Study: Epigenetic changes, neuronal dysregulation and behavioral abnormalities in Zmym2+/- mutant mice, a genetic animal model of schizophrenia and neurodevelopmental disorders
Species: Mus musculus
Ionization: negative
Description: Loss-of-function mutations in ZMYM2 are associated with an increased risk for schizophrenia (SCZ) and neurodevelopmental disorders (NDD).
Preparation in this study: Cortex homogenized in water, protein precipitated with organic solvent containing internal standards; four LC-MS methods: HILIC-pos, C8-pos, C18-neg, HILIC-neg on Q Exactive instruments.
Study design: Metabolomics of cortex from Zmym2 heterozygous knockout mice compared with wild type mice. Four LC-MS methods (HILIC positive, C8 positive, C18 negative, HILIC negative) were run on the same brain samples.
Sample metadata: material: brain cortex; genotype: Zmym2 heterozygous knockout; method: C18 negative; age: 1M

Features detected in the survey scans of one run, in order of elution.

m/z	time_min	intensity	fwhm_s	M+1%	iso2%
297.070	0.85	4.7e5	2	-	-
431.090	0.85	4.7e5	1	-	-
100.933	0.85	3.6e5	2	-	-
228.993	0.85	3.5e5	1	-	-
329.060	0.85	3.4e5	2	-	-
365.930	0.85	3.3e5	2	-	-
145.062	0.85	3.1e5	2	-	-
165.040	0.85	1.6e6	4	-	-
281.051	0.85	1.5e6	2	-	-
404.042	0.85	1.5e6	2	-	-
373.065	0.85	1.5e6	3	-	-
304.078	0.85	1.1e6	2	-	-
105.019	0.85	9.7e5	3	-	-
345.022	0.85	9.1e5	3	-	-
263.040	0.85	8.7e5	2	-	-
187.072	0.85	8.5e5	2	-	-
213.078	0.85	7.2e5	5	-	-
217.082	0.85	6.9e5	3	-	-
203.067	0.85	6.0e5	2	-	-
119.035	0.85	5.7e5	2	-	-
380.895	0.85	5.7e5	3	-	-
247.057	0.85	5.5e5	2	-	-
260.088	0.85	5.3e5	2	-	-
395.047	0.85	4.9e5	2	-	-
328.058	0.85	4.7e5	2	-	-
302.028	0.85	4.7e5	1	-	-
233.047	0.85	4.4e5	1	-	-
368.058	0.85	4.4e5	2	-	-
731.102	0.85	4.4e5	2	-	-
372.081	0.85	3.9e5	2	-	-
179.056	0.85	3.4e5	2	-	-
185.056	0.85	3.4e5	2	-	-
829.079	0.85	3.3e5	2	-	-
566.105	0.86	1.6e6	3	-	-
257.077	0.86	7.2e5	2	-	-
236.023	0.86	5.7e5	3	-	-
187.042	0.86	5.2e5	1	-	-
426.035	0.86	5.2e5	2	-	-
302.099	0.86	5.2e5	3	-	-
288.083	0.86	4.6e5	2	-	-
502.030	0.86	4.5e5	3	-	-
304.060	0.86	4.4e5	3	-	-
233.077	0.86	4.2e5	2	-	-
293.044	0.86	4.2e5	2	-	-
376.968	0.86	3.3e5	1	-	-
726.032	0.86	3.1e5	3	-	-
445.085	0.86	8.1e5	2	-	-
505.107	0.86	5.3e5	2	-	-
229.046	0.86	4.5e5	2	-	-
781.142	0.86	4.3e5	1	-	-
293.999	0.87	1.5e6	1	-	-
535.117	0.87	1.4e6	3	-	-
272.088	0.87	8.9e5	3	-	-
261.072	0.87	8.6e5	3	-	-
476.074	0.87	7.1e5	3	-	-
286.076	0.87	6.9e5	4	-	-
536.094	0.87	5.9e5	2	-	-
807.098	0.87	5.4e5	2	57	-
360.970	0.87	5.1e5	3	-	-
378.971	0.87	4.3e5	4	-	-
293.990	0.87	3.4e5	2	-	-
406.064	0.87	2.0e6	1	-	-
473.080	0.87	1.7e6	3	-	-
401.050	0.87	1.4e6	1	-	-
304.086	0.87	1.4e6	3	-	-
273.966	0.87	6.2e5	1	-	-
354.061	0.87	5.3e5	3	-	-
401.060	0.88	2.5e6	3	-	-
444.032	0.88	1.7e6	3	-	-
560.139	0.88	1.6e6	3	-	-
393.043	0.88	1.5e6	3	-	-
154.975	0.88	8.1e5	6	-	-
290.088	0.88	6.8e5	3	-	-
170.046	0.88	4.0e5	3	-	-
268.915	0.88	3.3e5	3	-	-
563.112	0.88	2.7e6	3	21	-
279.566	0.88	4.7e5	1	-	-
174.349	0.88	3.7e5	2	-	-
163.024	0.88	1.5e6	3	-	-
599.017	0.88	1.4e6	2	-	-
404.059	0.88	1.0e6	2	-	-
770.888	0.88	7.9e5	3	-	-
223.001	0.88	7.3e5	3	-	-
605.864	0.88	6.8e5	1	-	-
484.986	0.88	6.4e5	2	-	-
163.986	0.88	4.7e5	2	-	-
426.908	0.88	4.5e5	4	-	-
424.965	0.89	2.5e6	2	-	-
617.027	0.89	2.1e6	2	-	-
579.072	0.89	2.0e6	2	-	-
538.117	0.89	1.6e6	3	-	-
504.051	0.89	1.4e6	2	-	-
715.004	0.89	1.3e6	1	-	-
650.928	0.89	1.1e6	2	-	-
525.018	0.89	1.1e6	3	-	-
320.977	0.89	9.9e5	6	-	-
530.067	0.89	9.6e5	2	-	-
379.028	0.89	9.3e5	2	-	-
689.049	0.89	8.6e5	2	-	-
341.004	0.89	8.5e5	3	-	-
801.818	0.89	8.3e5	2	-	-
336.015	0.89	7.9e5	3	-	-
511.022	0.89	5.5e5	2	-	-
602.027	0.89	5.2e5	2	-	-
282.038	0.89	4.1e5	5	-	-
478.096	0.89	2.7e6	3	-	-
447.817	0.89	2.1e6	2	-	-
231.027	0.89	1.9e6	3	-	-
462.920	0.89	1.8e6	2	-	-
362.050	0.89	1.7e6	4	-	-
175.037	0.89	1.7e6	3	-	-
226.012	0.89	1.6e6	3	-	-
526.996	0.89	1.5e6	2	-	-
253.050	0.89	1.4e6	2	-	-
469.059	0.89	1.3e6	3	-	-
361.017	0.89	1.3e6	4	-	-
541.033	0.89	1.3e6	3	-	-
431.036	0.89	1.2e6	2	-	-
323.028	0.89	1.2e6	3	-	-
421.038	0.89	1.1e6	2	-	-
258.038	0.89	1.1e6	3	-	-
736.986	0.89	1.0e6	3	-	-
609.869	0.89	1.0e6	2	-	-
371.014	0.89	9.4e5	2	-	-
587.017	0.89	9.4e5	2	-	-
470.046	0.89	9.3e5	3	-	-
639.764	0.89	9.2e5	3	-	-
522.941	0.89	9.1e5	2	-	-
275.017	0.89	9.0e5	4	-	-
608.998	0.89	8.3e5	3	-	-
230.991	0.89	8.1e5	3	-	-
435.829	0.89	6.9e5	3	-	-
294.927	0.89	6.8e5	2	-	-
505.072	0.89	6.8e5	3	-	-
503.056	0.89	6.2e5	2	-	-
316.034	0.89	6.0e5	3	-	-
213.017	0.89	5.9e5	3	-	-
103.004	0.89	5.9e5	2	-	-
328.931	0.89	5.7e5	3	-	-
507.887	0.89	5.4e5	4	-	-
72.993	0.89	5.3e5	5	-	-
609.080	0.89	4.0e5	2	-	-
294.028	0.89	4.0e5	3	-	-
552.952	0.90	2.8e6	2	-	-
307.007	0.90	2.7e6	3	-	-
417.020	0.90	2.4e6	3	-	-
152.996	0.90	2.4e6	3	-	-
461.046	0.90	2.3e6	2	-	-
344.038	0.90	2.3e6	3	-	-
368.999	0.90	2.2e6	7	-	-
347.039	0.90	2.1e6	3	-	-
273.038	0.90	1.9e6	3	-	-
110.985	0.90	1.8e6	2	-	-
302.533	0.90	1.7e6	3	-	-
298.023	0.90	1.6e6	3	-	-
268.982	0.90	1.5e6	2	-	-
333.049	0.90	1.4e6	3	-	-
548.978	0.90	1.4e6	4	-	-
436.965	0.90	1.4e6	2	-	-
639.010	0.90	1.4e6	3	-	-
586.853	0.90	1.3e6	2	-	-
298.993	0.90	1.3e6	3	-	-
541.787	0.90	1.2e6	4	-	-
85.029	0.90	1.2e6	3	-	-
536.067	0.90	1.1e6	3	-	-
303.012	0.90	1.1e6	3	-	-
302.053	0.90	1.0e6	2	-	-
779.081	0.90	1.0e6	2	-	-
212.971	0.90	9.2e5	6	-	-
248.956	0.90	8.8e5	2	-	-
560.897	0.90	8.7e5	2	-	-
320.062	0.90	8.6e5	3	-	-
185.012	0.90	7.7e5	2	-	-
261.037	0.90	7.3e5	3	-	-
239.034	0.90	7.1e5	3	-	-
439.049	0.90	6.3e5	3	-	-
349.054	0.90	6.1e5	4	-	-
608.834	0.90	6.0e5	2	-	-
92.227	0.90	5.9e5	3	-	-
582.880	0.90	5.8e5	3	-	-
519.838	0.90	5.6e5	3	-	-
613.809	0.90	5.4e5	4	-	-
711.786	0.90	5.4e5	3	-	-
174.946	0.90	5.0e5	3	-	-
643.611	0.90	4.4e5	2	-	-
117.929	0.90	4.0e5	6	-	-
380.015	0.90	3.6e5	4	-	-
80.963	0.90	1.8e6	3	-	-
510.858	0.90	1.5e6	3	-	-
178.940	0.90	1.4e6	3	-	-
112.040	0.90	1.4e6	3	-	-
445.015	0.90	1.3e6	2	-	-
435.073	0.90	1.0e6	3	-	-
672.910	0.90	1.0e6	3	-	-
101.024	0.90	9.5e5	6	-	-
296.978	0.90	6.3e5	4	-	-
703.841	0.90	5.6e5	4	-	-
593.087	0.90	5.6e5	3	-	-
282.962	0.90	5.0e5	3	-	-
304.982	0.90	4.4e5	3	-	-
301.052	0.91	1.5e6	3	-	-
624.799	0.91	8.5e5	3	-	-
646.955	0.91	7.4e5	3	-	-
164.986	0.91	5.8e5	3	-	-
421.005	0.91	5.5e5	2	-	-
152.002	0.91	5.3e5	5	-	-
354.983	0.91	4.5e5	4	-	-
208.976	0.91	2.4e6	4	-	-
446.947	0.91	1.5e6	4	-	-
526.822	0.91	1.3e6	2	-	-
451.002	0.91	9.6e5	2	-	-
688.876	0.91	8.2e5	3	-	-
226.996	0.91	7.2e5	5	-	-
544.923	0.91	7.1e5	3	-	-
83.013	0.91	4.4e5	7	-	-
484.902	0.92	1.6e6	4	-	-
250.950	0.92	1.1e6	3	-	-
287.051	0.92	6.6e5	2	-	-
195.963	0.92	5.9e5	3	-	-
428.846	0.92	1.2e6	3	-	-
386.926	0.92	2.3e6	4	-	-
198.917	0.92	2.0e6	4	-	-
94.981	0.92	1.2e6	4	-	-
268.960	0.92	7.6e5	3	-	-
598.843	0.92	4.8e5	3	-	-
222.968	0.92	4.0e5	2	-	-
268.869	0.92	4.0e5	2	-	-
189.864	0.92	3.1e5	1	-	-
132.946	0.93	3.0e6	3	-	-
222.955	0.93	2.4e6	3	-	-
288.949	0.93	2.3e6	3	-	-
166.965	0.93	1.6e6	3	-	-
240.966	0.93	1.3e6	4	-	-
190.965	0.93	9.2e5	6	-	-
252.966	0.93	6.0e5	5	-	-
206.960	0.93	5.3e5	3	-	-
132.900	0.93	4.7e5	3	-	-
207.014	0.93	2.8e6	5	-	-
178.965	0.93	1.6e6	5	-	-
135.894	0.93	1.2e6	3	-	-
348.970	0.93	1.0e6	4	-	-
330.870	0.93	7.0e5	3	-	-
197.979	0.93	6.9e5	4	-	-
156.925	0.93	5.5e5	2	-	-
186.970	0.93	5.4e5	4	-	-
381.811	0.93	4.6e5	2	-	-
312.859	0.93	4.2e5	2	-	-
294.989	0.93	4.0e5	2	-	-
236.971	0.94	2.8e6	5	-	-
316.980	0.94	5.0e5	2	-	-
505.917	0.94	5.0e5	2	-	-
250.859	0.94	4.9e5	2	-	-
434.864	0.94	4.6e5	3	-	-
206.869	0.94	3.7e5	2	-	-
300.039	0.94	3.2e5	3	-	-
407.941	0.94	6.0e5	3	-	-
183.886	0.94	5.0e5	3	-	-
146.867	0.94	3.6e5	2	-	-
154.928	0.95	1.6e6	2	-	-
92.928	0.95	6.9e5	2	-	-
336.887	0.95	5.3e5	3	-	-
94.925	0.95	5.0e5	2	-	-
144.869	0.95	3.9e5	2	-	-
127.870	0.95	3.8e5	2	-	-
511.935	0.95	3.4e5	2	-	-
247.964	0.95	5.9e5	2	-	-
309.964	0.95	5.3e5	3	-	-
186.865	0.95	4.5e5	2	-	-
231.999	0.96	1.3e6	3	-	-
366.020	0.96	1.2e6	3	-	-
166.975	0.96	8.3e5	5	-	-
413.959	0.96	7.5e5	2	-	-
315.981	0.96	7.2e5	2	-	-
604.068	0.96	6.4e5	3	-	-
125.873	0.96	5.8e5	2	-	-
80.916	0.96	5.4e5	2	-	-
78.918	0.96	4.6e5	3	-	-
233.996	0.96	4.2e5	3	-	-
169.017	0.96	3.6e5	3	-	-
218.960	0.96	3.1e5	3	-	-
279.038	0.96	2.0e6	2	11	33
341.039	0.96	8.4e5	3	-	-
485.013	0.96	7.7e5	3	18	-
279.907	0.96	6.9e5	3	-	-
456.052	0.96	6.7e5	4	-	-
582.988	0.96	4.5e5	3	-	-
588.073	0.96	4.3e5	3	-	-
391.976	0.96	1.1e6	3	14	-
491.030	0.96	9.7e5	2	17	-
422.906	0.96	3.8e5	2	-	-
298.905	0.96	3.6e5	2	-	-
160.842	0.96	3.2e5	2	-	-
156.030	0.97	2.9e6	2	7	-
166.018	0.97	2.9e6	4	-	-
199.805	0.97	2.2e6	2	-	-
216.919	0.97	6.2e5	3	-	-
320.978	0.97	5.9e5	3	-	-
336.878	0.97	5.3e5	2	-	-
334.882	0.97	4.6e5	2	-	-
726.032	0.97	4.4e5	2	-	-
535.036	0.97	4.4e5	2	-	-
439.885	0.97	4.1e5	3	-	-
201.802	0.97	3.9e5	2	-	-
660.058	0.97	3.3e5	2	-	-
273.966	0.97	1.7e6	2	-	-
562.082	0.97	1.6e6	2	17	-
282.084	0.97	1.4e6	3	14	-
243.062	0.97	1.3e6	2	9	-
90.027	0.97	1.3e6	3	-	-
112.040	0.97	1.1e6	3	-	-
310.978	0.97	9.9e5	3	-	-
341.907	0.97	7.7e5	2	-	-
360.970	0.97	7.1e5	4	-	-
387.045	0.97	6.8e5	2	-	-
286.017	0.97	6.6e5	3	-	-
568.100	0.97	6.5e5	2	-	-
272.008	0.97	5.7e5	2	-	-
405.028	0.97	5.6e5	2	-	-
406.947	0.97	3.5e5	3	-	-
418.978	0.98	1.5e6	2	-	-
633.129	0.98	1.3e6	2	26	-
310.969	0.98	8.1e5	2	-	-
365.040	0.98	7.6e5	1	-	-
316.947	0.98	6.5e5	2	-	-
380.061	0.98	5.2e5	2	-	-
268.070	0.98	5.1e5	2	-	-
393.052	0.98	5.0e5	3	-	-
216.909	0.98	4.3e5	2	-	-
648.138	0.98	4.0e5	1	-	-
579.061	0.98	3.6e5	2	-	-
731.107	0.98	3.5e5	1	-	-
404.944	0.98	3.2e5	3	-	-
238.891	0.98	5.0e5	15	-	-
271.057	0.98	4.7e5	2	-	-
130.998	0.98	3.5e5	6	-	-
512.011	0.98	3.5e5	2	-	-
713.058	0.98	3.1e5	1	-	-
401.050	0.99	2.6e6	2	13	-
178.018	0.99	1.8e6	5	-	-
196.022	0.99	8.0e5	3	-	-
535.153	0.99	7.6e5	2	-	-
464.102	0.99	7.1e5	2	-	-
289.067	0.99	6.8e5	2	-	-
548.020	0.99	6.8e5	2	-	-
163.024	0.99	6.2e5	2	-	-
442.121	0.99	5.5e5	2	-	-
401.999	0.99	5.1e5	2	-	-
333.094	0.99	4.1e5	2	-	-
401.060	0.99	2.2e6	2	15	-
145.014	0.99	2.2e6	3	-	-
500.113	0.99	1.3e6	2	20	-
342.044	0.99	1.0e6	3	17	-
517.092	0.99	6.9e5	2	-	-
563.111	0.99	5.6e5	2	-	-
242.991	0.99	5.4e5	3	-	-
418.028	0.99	4.5e5	2	-	-
473.080	0.99	4.4e5	2	-	-
516.077	0.99	4.4e5	2	-	-
423.031	0.99	4.3e5	2	-	-
391.952	0.99	4.1e5	1	-	-
346.055	0.99	4.0e5	3	-	-
110.025	0.99	3.8e5	2	-	-
403.008	0.99	3.8e5	2	-	-
333.963	0.99	3.7e5	3	-	-
387.033	0.99	3.7e5	4	-	-
396.115	1.00	1.3e6	2	17	-
423.043	1.00	1.3e6	3	32	-
286.055	1.00	1.0e6	2	-	-
146.046	1.00	9.6e5	3	-	-
607.172	1.00	9.5e5	1	28	-
357.105	1.00	8.1e5	1	-	-
187.001	1.00	7.1e5	3	-	-
221.030	1.00	5.3e5	3	-	-
432.125	1.00	5.0e5	2	-	-
379.087	1.00	4.7e5	3	-	-
224.023	1.00	4.5e5	2	-	-
522.094	1.00	3.6e5	2	-	-
130.087	1.00	1.8e6	3	9	-
240.051	1.00	1.6e6	2	-	-
226.012	1.00	8.6e5	2	-	-
283.068	1.00	6.7e5	2	-	-
187.041	1.00	5.8e5	2	-	-
629.155	1.00	5.6e5	2	-	-
610.111	1.00	3.4e5	2	-	-
241.082	1.00	3.2e5	2	-	-
476.092	1.00	1.1e6	2	21	-
132.868	1.00	9.7e5	2	-	-
134.865	1.00	6.1e5	2	-	-
279.059	1.00	4.9e5	1	-	-
586.094	1.00	4.5e5	3	-	-
237.007	1.00	3.9e5	2	-	-
434.159	1.00	3.8e5	3	-	-
189.040	1.00	3.6e5	2	-	-
415.133	1.00	3.4e5	1	-	-
205.035	1.01	3.0e6	2	10	-
71.013	1.01	2.3e6	2	-	-
420.144	1.01	1.9e6	2	20	-
662.156	1.01	1.8e6	2	22	12
365.135	1.01	1.4e6	2	19	-
316.080	1.01	8.5e5	2	-	-
